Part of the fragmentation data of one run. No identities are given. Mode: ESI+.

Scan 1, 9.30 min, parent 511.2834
509.2708[43]; 283.2637[117]; 256.2663[89]; 160.9495[67]; 142.9386[999]

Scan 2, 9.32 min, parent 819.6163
819.6164[999]; 634.5804[8]; 633.5843[11]; 186.0757[8]; 185.0747[19]; 184.0732[190]

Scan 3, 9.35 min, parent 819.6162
819.6167[999]; 634.5828[7]; 633.5803[15]; 631.5662[6]; 186.0773[6]; 185.0758[19]; 184.0729[245]; 146.9818[6]; 131.1060[6]; 86.0975[5]

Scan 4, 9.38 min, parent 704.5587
563.5402[337]; 429.0871[299]; 371.1004[312]; 359.0284[371]; 356.0707[350]; 355.0695[999]; 299.0618[377]; 285.0098[254]; 223.0631[454]; 184.0734[429]

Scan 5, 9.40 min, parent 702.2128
563.5394[422]; 359.0295[398]; 356.0701[333]; 355.0702[999]; 341.0174[206]; 299.0619[362]; 285.0100[335]; 281.0516[237]; 223.0641[397]; 184.0730[289]

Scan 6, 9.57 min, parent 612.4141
612.4133[999]; 311.1460[28]; 283.2584[31]; 133.0856[43]

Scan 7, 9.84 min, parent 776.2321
429.0894[214]; 371.1003[274]; 359.0274[277]; 356.0696[310]; 355.0696[925]; 299.0617[352]; 285.0095[214]; 281.0512[192]; 223.0636[312]; 184.0733[999]

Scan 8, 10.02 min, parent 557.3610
557.3591[999]; 282.2865[155]; 251.1265[215]; 223.0639[130]; 123.0412[130]

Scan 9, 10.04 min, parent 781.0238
781.0211[419]; 185.0772[56]; 184.0732[999]; 146.9801[27]

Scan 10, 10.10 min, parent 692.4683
692.4691[999]; 653.4544[10]; 550.5268[10]; 184.0735[10]; 177.1124[15]; 166.0901[19]; 164.0083[10]; 133.0857[16]; 120.9653[11]; 89.0597[14]

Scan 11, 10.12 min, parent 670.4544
670.4554[999]; 533.4951[8]; 364.2601[13]; 339.2854[7]; 312.2614[8]; 311.2577[112]; 279.2667[9]; 166.0925[7]; 144.0751[11]; 133.0860[16]

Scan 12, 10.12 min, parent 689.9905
687.5825[351]; 686.4290[348]; 620.5272[384]; 550.5076[529]; 549.4894[342]; 282.2820[330]; 195.0036[500]; 184.0735[999]; 144.0760[580]; 133.0870[505]

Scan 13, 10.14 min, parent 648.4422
648.4413[999]; 634.6508[25]; 368.3878[12]; 285.2432[10]; 284.2943[16]; 266.2835[9]; 177.1115[10]; 144.0764[12]; 133.0863[13]; 89.0593[11]

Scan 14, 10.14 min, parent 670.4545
670.4548[999]; 652.6225[27]; 533.4944[26]; 364.2622[54]; 339.2874[32]; 325.2741[39]; 312.2602[48]; 311.2584[328]; 285.2442[23]; 266.2835[28]

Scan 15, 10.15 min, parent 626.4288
626.4286[999]; 624.0353[6]; 623.0295[32]; 355.0700[8]; 177.1120[6]; 166.0900[9]; 144.0744[6]; 133.0857[10]; 89.0607[8]

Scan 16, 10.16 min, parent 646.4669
644.5260[492]; 643.5241[446]; 285.2436[913]; 284.2939[371]; 264.2698[389]; 221.1358[450]; 177.1096[425]; 144.0760[999]; 133.0864[571]; 89.0582[674]

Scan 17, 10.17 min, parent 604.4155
604.4157[999]; 602.5295[29]; 601.5267[78]; 177.1106[8]; 166.0886[10]; 144.0772[13]; 133.0864[14]; 89.0597[10]

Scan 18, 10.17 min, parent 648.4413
648.4418[999]; 645.5344[69]; 635.6530[177]; 634.6522[555]; 582.3992[71]; 369.3920[78]; 368.3904[95]; 285.2422[90]; 284.2946[345]; 266.2849[197]

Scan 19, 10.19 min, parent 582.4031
582.4026[999]; 580.6674[6]; 579.6656[12]; 570.3176[7]; 569.3107[9]; 177.1121[13]; 166.0908[11]; 144.0788[7]; 133.0857[19]; 89.0599[15]

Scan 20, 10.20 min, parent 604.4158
604.4155[999]; 602.5306[106]; 601.5291[266]; 601.4742[19]; 601.3056[10]; 310.3147[10]; 193.0832[10]; 162.0498[11]; 144.0746[27]; 85.1011[15]

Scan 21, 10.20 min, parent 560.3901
560.3892[999]; 558.4869[10]; 525.2866[8]; 333.1864[5]; 282.2785[6]; 177.1131[8]; 166.0893[9]; 144.0773[7]; 133.0865[15]; 89.0606[11]

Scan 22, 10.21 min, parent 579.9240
577.4963[942]; 569.3141[999]; 310.3032[716]; 295.2753[603]; 282.2760[735]; 177.1125[860]; 163.0742[829]; 144.0751[924]; 133.0858[973]; 89.0586[660]

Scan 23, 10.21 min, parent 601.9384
599.5340[999]; 599.4598[430]; 543.4852[424]; 137.0554[440]; 133.0896[564]

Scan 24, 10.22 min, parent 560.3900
560.3898[999]; 558.4889[24]; 557.4900[26]; 310.3122[22]; 299.3044[11]; 282.2827[14]; 166.0912[12]; 144.0787[15]; 133.0850[18]; 89.0605[12]

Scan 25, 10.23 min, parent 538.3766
538.3762[999]; 536.5854[10]; 481.2567[16]; 283.2843[14]; 282.2792[61]; 262.2525[16]; 256.2626[19]; 177.1114[12]; 144.0751[15]; 133.0858[18]

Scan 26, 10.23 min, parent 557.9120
123.0422[999]; 85.1040[799]

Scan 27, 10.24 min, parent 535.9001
533.3654[163]; 525.2808[215]; 421.2337[125]; 299.3026[183]; 283.2833[297]; 282.2773[999]; 264.2682[402]; 262.2461[163]; 133.0858[361]; 95.0505[120]

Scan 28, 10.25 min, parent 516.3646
516.3635[999]; 281.2938[31]; 237.1129[50]; 177.1625[27]; 144.0778[34]

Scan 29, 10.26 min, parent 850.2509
429.0885[286]; 371.1008[370]; 359.0283[307]; 357.0674[223]; 356.0706[396]; 355.0703[999]; 341.0190[178]; 299.0622[297]; 285.0101[172]; 223.0636[235]

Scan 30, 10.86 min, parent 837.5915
837.5870[999]; 780.5669[79]; 779.5620[217]; 309.2777[90]

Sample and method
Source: Homo sapiens
Mass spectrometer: maXis
Run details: treatment: before tooth brushing; time: time point 7; extract: methanol; material: saliva
Study: SEED - Saliva Metabolomics
